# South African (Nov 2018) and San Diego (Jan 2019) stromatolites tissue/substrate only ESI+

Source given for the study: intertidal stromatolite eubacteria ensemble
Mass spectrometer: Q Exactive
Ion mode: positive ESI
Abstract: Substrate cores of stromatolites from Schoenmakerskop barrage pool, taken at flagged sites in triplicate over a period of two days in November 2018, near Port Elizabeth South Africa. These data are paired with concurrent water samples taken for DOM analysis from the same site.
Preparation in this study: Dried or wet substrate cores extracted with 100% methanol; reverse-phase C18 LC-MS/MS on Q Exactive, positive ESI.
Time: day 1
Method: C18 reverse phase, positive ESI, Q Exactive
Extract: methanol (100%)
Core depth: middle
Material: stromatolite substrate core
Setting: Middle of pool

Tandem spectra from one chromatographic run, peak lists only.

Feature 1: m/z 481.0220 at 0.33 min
(365.1053,999),(203.0523,277),(185.0420,124),(222.9593,55),(180.9490,44),(80.9478,29)

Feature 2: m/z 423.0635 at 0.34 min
(365.1053,999),(203.0523,292),(185.0420,145),(80.9480,53),(165.0008,25)

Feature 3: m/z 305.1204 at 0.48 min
(305.1200,999),(273.0941,897),(253.8799,139),(90.9766,43),(225.1370,27)

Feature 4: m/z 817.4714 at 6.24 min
(817.4707,999),(373.1733,381),(226.1049,203),(325.1533,127),(467.2874,117),(188.0684,107)
(787.5251,64),(99.1284,51)

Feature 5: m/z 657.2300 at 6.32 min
(657.2296,999),(531.2672,216),(642.2039,103),(646.9873,81),(582.9547,74),(356.8398,67)
(107.9572,66),(78.9678,50)

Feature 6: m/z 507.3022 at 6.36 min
(97.0284,999),(507.3023,841),(194.9995,249),(237.0101,127),(164.9887,63),(104.9679,37)
(138.9731,30),(218.9992,27),(122.9785,22),(489.2928,20)

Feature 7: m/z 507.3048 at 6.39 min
(97.0284,999),(507.3071,788),(194.9997,263),(237.0097,189),(164.9892,46),(104.9679,44)
(218.9998,34),(221.0406,22)

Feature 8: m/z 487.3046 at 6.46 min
(311.2372,999),(85.0285,812),(487.3001,683),(293.2259,674),(131.0855,388),(227.1782,326)
(269.2257,299),(161.1325,252),(93.0699,239),(171.1167,228),(173.1324,222),(119.0853,219)
(141.0543,217),(145.1014,215),(105.0699,202),(91.0543,198),(157.1012,190),(223.1483,189)
(209.1327,182),(199.1475,180),(143.0854,179),(81.0701,177),(213.1637,175),(159.1169,175)
(133.1010,170),(147.1167,166),(121.1012,163),(169.1006,153),(211.1484,148),(181.1001,147)
(117.0699,146),(201.1637,138),(185.1326,138),(187.1479,137),(197.1324,136),(87.0443,133)

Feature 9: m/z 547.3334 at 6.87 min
(111.0439,999),(269.0362,987),(194.9994,276),(251.0260,177),(83.0492,55),(547.3313,54)
(269.0070,48),(411.1775,38),(149.1723,27),(280.3157,24)

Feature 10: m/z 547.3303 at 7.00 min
(269.0360,999),(111.0439,930),(194.9993,292),(251.0257,241),(547.3300,46),(418.4521,37)
(396.6566,37),(402.2244,30),(101.8983,30),(156.0300,29)

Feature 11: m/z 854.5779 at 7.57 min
(854.5769,999),(822.5486,165),(100.1120,142),(137.0594,131),(144.1017,107),(512.3247,75)
(368.8306,56),(546.3730,54),(101.1117,45),(78.9023,45),(93.8792,40)

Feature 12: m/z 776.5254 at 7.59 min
(689.4597,999),(349.1979,246),(776.5225,181),(461.2493,120),(184.0733,78),(702.4869,71)
(142.1226,35),(717.4576,31),(673.4600,25),(113.0596,20)

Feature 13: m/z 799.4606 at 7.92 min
(799.4609,999),(140.0677,134),(397.1736,103),(311.1371,103),(657.3253,77),(188.0680,62)
(184.0737,53),(510.2631,43),(383.1583,41),(369.1769,36),(535.3844,36),(242.2122,30)

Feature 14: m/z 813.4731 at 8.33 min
(813.4781,999),(383.1587,119),(643.3066,103),(184.0726,96),(311.1363,76),(496.2433,75)
(450.2340,48),(553.3257,47),(313.2725,43),(314.2759,32),(740.1310,31),(790.6611,30)
(700.2824,28),(188.0678,25)

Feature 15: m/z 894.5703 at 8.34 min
(510.4881,999),(540.2456,721),(539.2413,471),(528.4991,393),(284.2932,269),(266.2845,177)
(492.4786,111),(95.0854,70),(319.0649,57),(328.2425,56),(252.1997,56),(511.1997,51)
(85.0161,46)

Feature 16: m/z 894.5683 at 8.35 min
(510.4886,999),(540.2430,853),(539.2422,579),(528.4993,318),(266.2846,235),(284.2949,195)
(894.5608,123),(492.4796,97),(244.2272,95),(529.3142,73),(677.3210,70),(88.9695,59)
(529.3973,59),(209.9393,53)

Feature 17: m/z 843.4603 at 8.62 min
(843.4662,999),(617.5104,270),(91.8674,140),(825.6043,100),(532.7639,69),(231.0989,65)
(187.7943,54)

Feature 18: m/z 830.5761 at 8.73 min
(743.5057,999),(349.1967,310),(830.5764,224),(461.2516,103),(184.0739,81),(697.4410,57)
(621.3326,55),(122.1570,51),(505.4038,50),(266.1154,49),(80.1054,45),(135.1665,44)
(155.1953,44),(146.1606,43),(148.9913,42)

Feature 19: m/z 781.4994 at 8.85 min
(215.0889,999),(781.4980,230),(589.4011,182),(252.1443,94),(91.8675,91),(119.0857,59)
(517.3968,51),(140.0683,40),(763.5861,40),(483.3203,35),(296.7152,35),(284.8242,32)
(124.0029,31)

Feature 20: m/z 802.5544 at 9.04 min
(184.0733,999),(715.5104,271),(86.0965,120),(347.2198,99),(124.9998,84),(699.5137,54)
(681.5418,34),(140.0683,31),(91.8677,27),(417.2982,20)

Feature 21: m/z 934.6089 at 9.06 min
(550.5189,999),(568.5287,271),(306.3152,250),(324.3261,189),(244.2272,119),(532.5106,68)
(95.0856,58),(81.0700,50),(726.5513,36),(121.1008,31),(109.1012,31),(91.8660,30)
(97.1012,28),(83.0855,26),(135.1164,20)

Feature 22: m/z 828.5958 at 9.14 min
(741.5270,999),(347.2195,352),(725.5334,139),(828.5947,139),(587.4272,64),(459.2735,51)
(769.5209,46),(685.4987,37),(113.0597,31),(85.0286,22)

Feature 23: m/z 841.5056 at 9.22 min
(841.5063,999),(383.1582,193),(496.2448,120),(643.3148,87),(311.1358,81),(184.0733,75)
(450.2411,69),(264.0220,44),(158.9102,42),(394.0276,41),(126.9749,41),(108.0802,34)

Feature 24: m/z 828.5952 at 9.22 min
(741.5268,999),(347.2193,221),(828.5949,180),(459.2713,104),(587.4284,90),(725.5327,59)
(769.5200,55),(685.4996,34),(113.0597,26)

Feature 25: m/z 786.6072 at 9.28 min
(184.0732,999),(699.5554,106),(86.0963,106),(124.9996,42)

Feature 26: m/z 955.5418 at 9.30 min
(555.1877,999),(627.2076,865),(513.1771,749),(572.1893,669),(645.2197,618),(523.1556,378)
(677.2432,284),(551.1949,112),(609.1996,98),(595.1802,91),(573.1978,68),(91.8706,62)
(556.7492,62),(550.1830,60),(463.8885,53),(751.8500,51),(357.8389,48)

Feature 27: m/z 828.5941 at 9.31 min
(741.5272,999),(828.5978,280),(184.0732,157),(725.5239,144),(347.2198,122),(459.2711,85)
(769.5191,49),(329.2092,48),(723.5114,46),(85.0286,38),(587.4318,37),(113.0604,26)
(603.8611,23),(124.9995,22),(118.8738,20)

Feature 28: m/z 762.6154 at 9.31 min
(762.6212,999),(236.1491,999),(184.0733,959),(498.3771,329),(500.3954,145),(480.3723,124)
(144.1010,101),(86.0965,93),(185.0767,83),(482.3863,79),(124.9998,57),(636.3147,48)
(506.3532,47),(291.2642,45),(358.4108,44),(366.3286,44),(680.0106,44)

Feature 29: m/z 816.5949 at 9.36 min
(729.5272,999),(816.5961,472),(711.5176,338),(757.5214,157),(713.5320,156),(695.5197,87)
(483.3084,85),(371.2551,67),(501.3216,48),(113.0597,47),(184.0737,41),(739.5081,34)
(324.8454,33),(587.7787,30),(307.3621,29),(499.1068,28),(787.4808,28),(752.9628,27)
(638.5470,27)

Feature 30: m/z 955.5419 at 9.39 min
(555.1873,999),(627.2083,773),(513.1776,743),(572.1902,593),(645.2196,517),(523.1564,454)
(677.2412,159),(609.1979,110),(551.1908,66),(573.2008,59),(595.1758,57),(567.1822,51)
(550.1850,50),(906.9079,35),(337.1597,35),(549.2123,35),(145.8149,35),(416.7316,34)
(285.8028,33),(130.1015,27)

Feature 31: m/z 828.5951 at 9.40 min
(741.5264,999),(828.5974,364),(184.0733,203),(725.5321,141),(769.5267,93),(459.2710,84)
(329.2085,67),(723.5168,64),(441.2617,38),(113.0597,38),(417.2980,38),(347.2194,36)
(86.0964,35),(85.0283,34),(91.8644,23)

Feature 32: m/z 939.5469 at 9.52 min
(556.1951,999),(629.2244,635),(497.1805,164),(569.2037,77),(524.1686,36),(597.2038,23)
(574.2034,22)

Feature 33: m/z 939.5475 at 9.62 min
(556.1951,999),(629.2244,672),(497.1817,161),(569.2027,67),(524.1644,30),(661.2562,27)
(587.2137,25),(597.2072,22)

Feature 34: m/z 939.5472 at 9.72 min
(556.1946,999),(629.2244,708),(497.1826,152),(661.2505,65),(569.2040,46),(195.1851,24)

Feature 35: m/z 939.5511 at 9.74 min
(556.1949,999),(629.2251,655),(497.1808,108),(661.2480,72),(556.2814,51),(569.2018,37)
(544.9297,32),(347.9950,29),(244.7352,24),(98.9845,24),(173.0483,23)

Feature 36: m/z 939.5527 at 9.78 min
(556.1945,999),(629.2244,728),(497.1813,160),(661.2550,92),(569.2045,57),(295.1908,50)
(125.0668,47),(245.2555,45),(106.8913,41),(140.9603,39)

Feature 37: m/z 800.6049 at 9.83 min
(679.5273,999),(140.0681,646),(800.6121,443),(184.0732,398),(415.2807,254),(713.5385,225)
(738.5992,153),(417.2997,99),(679.4241,97),(683.5259,86),(418.7897,62),(686.5511,59)
(349.2445,56)

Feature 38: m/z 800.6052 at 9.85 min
(679.5276,999),(140.0682,815),(800.6116,440),(184.0734,428),(713.5377,204),(415.2823,189)
(377.3037,116),(417.3013,103),(683.5139,94),(738.5860,86),(517.8173,72),(334.9530,66)

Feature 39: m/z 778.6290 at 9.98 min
(778.6219,999),(252.1441,799),(514.3695,362),(236.1495,249),(496.3628,218),(118.0863,217)
(184.0731,162),(516.3895,128),(675.4961,105),(691.4898,102),(498.3801,87),(500.3940,63)
(452.3745,43),(81.0702,39),(640.3613,39),(95.0855,35),(100.0754,33),(516.9396,32)
(677.6268,31),(160.0955,30),(345.8046,30),(308.1625,29),(163.8395,29),(94.0520,28)

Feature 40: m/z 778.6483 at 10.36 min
(778.6370,999),(236.1491,758),(500.3934,222),(252.1437,169),(144.1017,152),(514.3760,129)
(482.3822,127),(691.4860,72),(675.4945,68),(496.4048,62),(118.0863,55),(496.3549,45)
(221.8369,43),(194.9585,41),(761.4219,37),(293.8124,37),(320.3640,36),(220.7510,35)
(670.7856,35),(498.5371,35),(92.0600,34),(128.8801,30)
